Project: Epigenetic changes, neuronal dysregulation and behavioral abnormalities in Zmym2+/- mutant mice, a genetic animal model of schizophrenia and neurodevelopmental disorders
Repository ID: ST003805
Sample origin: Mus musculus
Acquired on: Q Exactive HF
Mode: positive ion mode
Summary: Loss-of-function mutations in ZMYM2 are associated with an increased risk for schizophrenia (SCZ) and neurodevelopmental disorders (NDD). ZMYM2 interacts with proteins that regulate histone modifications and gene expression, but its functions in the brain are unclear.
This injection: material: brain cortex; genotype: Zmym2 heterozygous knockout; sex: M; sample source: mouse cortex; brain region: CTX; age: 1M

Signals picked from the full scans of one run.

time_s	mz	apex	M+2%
409	81.729	2.2e6	-
409	183.643	2.0e6	-
409	718.575	1.0e6	-
409	183.891	8.6e5	-
409	81.840	7.6e5	-
409	735.534	6.6e5	-
409	81.841	5.6e5	-
409	730.539	3.7e5	-
410	184.074	1.8e6	-
410	183.894	7.0e5	-
410	183.640	2.0e6	-
410	101.071	1.1e6	-
410	735.603	6.5e5	-
411	720.590	3.0e6	12
411	128.131	1.0e6	-
411	760.543	4.2e5	-
411	721.557	1.7e6	-
411	735.622	2.9e5	-
411	704.522	4.7e5	-
411	78.614	3.4e5	-
412	78.503	8.1e5	-
412	127.125	6.1e5	-
412	81.729	2.7e6	-
412	78.503	5.5e5	-
412	745.560	4.2e5	-
412	101.071	3.2e6	-
412	81.618	2.9e6	-
412	173.130	2.6e6	-
412	100.076	1.5e6	-
412	692.558	7.6e5	-
412	371.327	3.2e5	-
412	72.081	2.9e5	-
412	167.090	2.0e6	-
412	116.107	9.1e5	-
413	127.125	7.9e5	-
413	173.130	3.1e6	4
413	198.185	1.4e6	-
414	114.067	1.1e6	-
414	754.534	3.3e5	-
414	757.052	3.2e5	-
